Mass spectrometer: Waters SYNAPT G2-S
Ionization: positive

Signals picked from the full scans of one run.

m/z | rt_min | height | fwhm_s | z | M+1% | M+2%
233.117 | 3.78 | 1.4e4 | 17 | - | - | -
251.126 | 3.78 | 7.7e3 | 25 | 1 | 13 | -
137.060 | 3.78 | 7.6e3 | 25 | - | - | -
215.107 | 3.78 | 4.3e3 | 28 | - | - | -
223.096 | 3.78 | 4.1e3 | 17 | - | - | -
306.189 | 3.86 | 5.8e3 | 28 | - | - | -
425.177 | 3.86 | 4.9e3 | 15 | - | - | -
327.168 | 3.86 | 4.1e3 | 40 | - | - | -
273.076 | 3.92 | 2.0e4 | 15 | - | - | -
425.142 | 3.92 | 6.7e3 | 17 | - | - | -
185.115 | 3.92 | 5.5e3 | 17 | - | - | -
423.126 | 3.92 | 3.7e3 | 28 | - | - | -
367.136 | 3.97 | 6.1e3 | 15 | - | - | -
269.136 | 3.97 | 4.6e3 | 24 | - | - | -
471.183 | 4.05 | 7.0e3 | 17 | - | - | -
341.110 | 4.05 | 4.1e3 | 28 | - | - | -
239.139 | 4.11 | 3.5e4 | 25 | - | - | -
510.165 | 4.11 | 2.1e4 | 20 | - | - | -
328.212 | 4.11 | 2.0e4 | 17 | 1 | 21 | -
333.130 | 4.11 | 1.1e4 | 25 | - | - | -
265.105 | 4.11 | 6.8e3 | 32 | 1 | 18 | -
161.060 | 4.11 | 6.5e3 | 29 | - | - | -
227.059 | 4.11 | 6.0e3 | 17 | - | - | -
451.192 | 4.11 | 5.5e3 | 20 | - | - | -
263.067 | 4.11 | 5.5e3 | 20 | - | - | -
286.201 | 4.19 | 3.7e4 | 22 | 1 | 17 | -
306.137 | 4.19 | 1.4e4 | 24 | - | - | -
409.147 | 4.19 | 7.6e3 | 17 | - | - | -
369.152 | 4.25 | 1.0e6 | 12 | 1 | 15 | 2
311.149 | 4.25 | 6.0e4 | 12 | 1 | 16 | -
385.122 | 4.25 | 2.1e4 | 17 | - | - | -
193.062 | 4.25 | 2.0e4 | 20 | - | - | -
135.117 | 4.25 | 1.8e4 | 12 | - | - | -
391.134 | 4.25 | 1.7e4 | 12 | - | - | -
265.143 | 4.25 | 1.7e4 | 12 | - | - | -
193.121 | 4.25 | 1.4e4 | 12 | - | - | -
107.086 | 4.25 | 1.3e4 | 12 | - | - | -
247.133 | 4.25 | 8.8e3 | 17 | - | - | -
283.154 | 4.25 | 6.9e3 | 37 | - | - | -
275.127 | 4.25 | 6.1e3 | 17 | 1 | 23 | -
401.087 | 4.25 | 5.1e3 | 32 | - | - | -
310.086 | 4.25 | 4.6e3 | 45 | - | - | -
479.187 | 4.25 | 4.1e3 | 24 | - | - | -
271.166 | 4.33 | 2.1e5 | 15 | - | - | -
130.066 | 4.33 | 1.6e5 | 15 | - | - | -
130.051 | 4.33 | 4.1e4 | 15 | - | - | -
254.139 | 4.33 | 2.8e4 | 15 | - | - | -
147.077 | 4.33 | 2.2e4 | 15 | - | - | -
129.067 | 4.33 | 2.1e4 | 15 | - | - | -
125.097 | 4.33 | 1.9e4 | 15 | - | - | -
305.186 | 4.33 | 1.6e4 | 15 | - | - | -
315.129 | 4.33 | 1.2e4 | 15 | - | - | -
295.153 | 4.33 | 9.2e3 | 15 | 1 | 9 | -
168.103 | 4.33 | 9.2e3 | 20 | - | - | -
355.173 | 4.33 | 5.8e3 | 24 | - | - | -
267.121 | 4.33 | 4.9e3 | 29 | - | - | -
370.084 | 4.39 | 1.2e5 | 17 | - | - | -
429.173 | 4.39 | 6.3e4 | 12 | - | - | -
449.142 | 4.39 | 1.0e4 | 20 | - | - | -
136.076 | 4.39 | 8.4e3 | 25 | - | - | -
387.162 | 4.45 | 4.7e3 | 20 | - | - | -
369.152 | 4.53 | 6.7e5 | 17 | 1 | 14 | -
193.063 | 4.53 | 2.6e4 | 17 | - | - | -
391.134 | 4.53 | 1.7e4 | 17 | - | - | -
193.121 | 4.53 | 1.3e4 | 17 | - | - | -
400.081 | 4.53 | 1.1e4 | 20 | - | - | -
184.057 | 4.53 | 1.1e4 | 17 | - | - | -
265.144 | 4.53 | 1.0e4 | 17 | - | - | -
269.136 | 4.53 | 8.0e3 | 20 | - | - | -
153.128 | 4.53 | 6.8e3 | 25 | - | - | -
403.089 | 4.53 | 3.8e3 | 42 | - | - | -
450.175 | 4.53 | 3.7e3 | 25 | - | - | -
253.155 | 4.59 | 9.6e3 | 33 | - | - | -
286.053 | 4.59 | 8.3e3 | 17 | - | - | -
330.228 | 4.67 | 1.2e5 | 20 | - | - | -
168.102 | 4.67 | 1.1e4 | 21 | - | - | -
291.121 | 4.67 | 7.0e3 | 25 | - | - | -
327.168 | 4.67 | 5.6e3 | 13 | - | - | -
235.131 | 4.67 | 5.5e3 | 17 | - | - | -
273.110 | 4.67 | 3.7e3 | 40 | - | - | -
411.162 | 4.73 | 2.2e4 | 13 | 1 | 17 | -
412.189 | 4.73 | 1.0e4 | 15 | - | - | -
223.095 | 4.73 | 4.3e3 | 17 | - | - | -
121.066 | 4.81 | 5.9e3 | 20 | - | - | -
457.204 | 4.81 | 5.7e3 | 15 | - | - | -
413.142 | 4.81 | 5.1e3 | 15 | - | - | -
537.229 | 4.87 | 7.2e3 | 15 | 1 | 30 | -
165.091 | 4.87 | 5.1e3 | 20 | - | - | -
286.202 | 4.92 | 2.2e6 | 12 | 1 | 14 | -
227.128 | 4.92 | 7.0e4 | 12 | - | - | -
303.086 | 4.92 | 2.8e4 | 24 | 1 | 14 | -
249.110 | 4.92 | 1.4e4 | 15 | - | - | -
501.100 | 4.92 | 1.3e4 | 24 | 1 | 26 | -
308.184 | 4.92 | 1.2e4 | 15 | - | - | -
203.107 | 4.92 | 6.0e3 | 15 | - | - | -
267.121 | 5.00 | 5.9e4 | 17 | 1 | 10 | -
449.178 | 5.00 | 5.8e4 | 17 | 1 | 42 | -
180.102 | 5.00 | 5.3e4 | 12 | 1 | 12 | -
424.190 | 5.00 | 3.8e4 | 12 | - | - | -
151.076 | 5.00 | 1.0e4 | 20 | - | - | -
233.076 | 5.00 | 8.8e3 | 17 | - | - | -
209.117 | 5.00 | 4.8e3 | 17 | - | - | -
247.133 | 5.00 | 4.2e3 | 20 | - | - | -
473.239 | 5.06 | 1.6e4 | 21 | 1 | 34 | 5
330.227 | 5.14 | 1.3e4 | 12 | - | - | -
429.173 | 5.14 | 4.2e3 | 28 | - | - | -
190.934 | 5.14 | 4.0e3 | 89 | - | - | -
137.988 | 5.14 | 3.8e3 | 191 | - | - | -
407.165 | 5.20 | 6.0e3 | 16 | - | - | -
195.912 | 5.20 | 4.0e3 | 89 | 1 | 10 | -
497.141 | 5.28 | 2.9e4 | 20 | 1 | 24 | -
281.117 | 5.28 | 1.3e4 | 20 | 1 | 20 | -
299.128 | 5.28 | 8.3e3 | 23 | - | - | -
321.110 | 5.28 | 5.5e3 | 17 | - | - | -
263.107 | 5.28 | 3.8e3 | 17 | - | - | -
463.157 | 5.34 | 4.2e5 | 12 | 1 | 19 | -
151.076 | 5.34 | 9.0e4 | 12 | - | - | -
247.133 | 5.34 | 3.0e4 | 12 | - | - | -
240.065 | 5.34 | 2.3e4 | 25 | - | - | -
265.143 | 5.34 | 2.3e4 | 25 | - | - | -
328.212 | 5.34 | 1.5e4 | 17 | - | - | -
485.139 | 5.34 | 8.8e3 | 12 | - | - | -
229.123 | 5.34 | 8.7e3 | 17 | - | - | -
175.076 | 5.34 | 5.3e3 | 15 | - | - | -
203.107 | 5.34 | 4.1e3 | 23 | - | - | -
113.964 | 5.40 | 3.9e3 | 191 | - | - | -
170.061 | 5.47 | 2.3e4 | 12 | - | - | -
401.178 | 5.47 | 4.7e3 | 20 | - | - | -
286.201 | 5.53 | 5.2e4 | 13 | 1 | 17 | -
345.179 | 5.53 | 1.0e4 | 28 | 1 | 21 | -
407.167 | 5.53 | 8.8e3 | 20 | - | - | -
371.168 | 5.61 | 5.8e3 | 13 | - | - | -
276.159 | 5.67 | 1.6e4 | 12 | - | - | -
451.157 | 5.67 | 8.1e3 | 29 | - | - | -
452.192 | 5.67 | 7.2e3 | 20 | - | - | -
497.235 | 5.67 | 4.1e3 | 12 | - | - | -
267.122 | 5.81 | 6.2e4 | 24 | - | - | -
298.201 | 5.81 | 2.1e4 | 17 | 1 | 21 | -
369.152 | 5.81 | 1.3e4 | 25 | 1 | 21 | -
207.102 | 5.81 | 1.2e4 | 24 | - | - | -
374.253 | 5.81 | 1.2e4 | 29 | - | - | -
249.112 | 5.81 | 9.8e3 | 17 | - | - | -
372.238 | 5.81 | 6.8e3 | 20 | - | - | -
237.185 | 5.81 | 4.9e3 | 12 | - | - | -
331.227 | 5.87 | 7.0e4 | 16 | - | - | -
565.261 | 5.87 | 6.2e4 | 20 | - | - | -
389.178 | 5.87 | 6.0e4 | 17 | - | - | -
330.227 | 5.87 | 4.8e4 | 16 | - | - | -
341.121 | 5.87 | 2.3e4 | 25 | - | - | -
313.216 | 5.87 | 2.0e4 | 12 | - | - | -
285.184 | 5.87 | 1.7e4 | 16 | - | - | -
365.193 | 5.87 | 1.3e4 | 16 | - | - | -
199.022 | 5.87 | 1.1e4 | 16 | - | - | -
229.143 | 5.87 | 5.3e3 | 12 | - | - | -
473.198 | 5.87 | 5.1e3 | 12 | - | - | -
501.229 | 5.87 | 4.7e3 | 34 | - | - | -
180.102 | 5.95 | 1.1e5 | 17 | 1 | 11 | -
470.265 | 5.95 | 4.5e4 | 17 | - | - | -
463.157 | 5.95 | 3.4e4 | 17 | - | - | -
151.076 | 5.95 | 1.1e4 | 21 | - | - | -
469.204 | 5.95 | 8.8e3 | 21 | - | - | -
247.133 | 5.95 | 5.4e3 | 21 | - | - | -
223.096 | 5.95 | 4.9e3 | 16 | - | - | -
327.168 | 5.95 | 4.5e3 | 70 | - | - | -
225.109 | 5.95 | 4.1e3 | 16 | - | - | -
450.177 | 5.95 | 3.8e3 | 38 | - | - | -
253.144 | 6.01 | 9.8e4 | 17 | - | - | -
314.223 | 6.01 | 9.0e4 | 24 | - | - | -
435.198 | 6.01 | 5.4e4 | 17 | - | - | -
455.224 | 6.01 | 3.2e4 | 22 | - | - | -
308.186 | 6.01 | 1.8e4 | 17 | 1 | 23 | -
275.125 | 6.01 | 1.8e4 | 26 | - | - | -
201.164 | 6.01 | 1.6e4 | 17 | - | - | -
435.162 | 6.01 | 1.5e4 | 17 | - | - | -
411.162 | 6.01 | 1.2e4 | 63 | 1 | 23 | -
151.112 | 6.01 | 8.0e3 | 41 | - | - | -
286.201 | 6.01 | 7.9e3 | 13 | - | - | -
219.175 | 6.01 | 7.7e3 | 24 | - | - | -
201.128 | 6.01 | 7.6e3 | 22 | - | - | -
427.157 | 6.01 | 7.0e3 | 21 | - | - | -
235.132 | 6.01 | 4.6e3 | 45 | - | - | -
203.107 | 6.01 | 3.8e3 | 41 | - | - | -
251.128 | 6.09 | 6.7e4 | 24 | 1 | 14 | -
455.188 | 6.09 | 1.8e4 | 17 | 1 | 25 | -
273.109 | 6.09 | 1.2e4 | 21 | - | - | -
332.184 | 6.09 | 9.5e3 | 21 | - | - | -
131.086 | 6.09 | 7.6e3 | 29 | - | - | -
478.265 | 6.09 | 6.8e3 | 13 | - | - | -
481.216 | 6.09 | 4.4e3 | 33 | - | - | -
105.070 | 6.09 | 4.0e3 | 63 | - | - | -
464.191 | 6.15 | 1.2e5 | 17 | 1 | 24 | -
331.227 | 6.15 | 9.5e4 | 26 | 1 | 21 | -
475.247 | 6.15 | 4.6e4 | 29 | - | - | -
507.257 | 6.15 | 2.1e4 | 17 | 1 | 26 | -
349.237 | 6.15 | 1.6e4 | 26 | 1 | 27 | -
282.112 | 6.15 | 1.5e4 | 26 | - | - | -
529.261 | 6.15 | 1.4e4 | 33 | - | - | -
263.127 | 6.15 | 8.2e3 | 29 | - | - | -
486.173 | 6.15 | 6.6e3 | 17 | - | - | -
490.252 | 6.15 | 5.8e3 | 22 | - | - | -
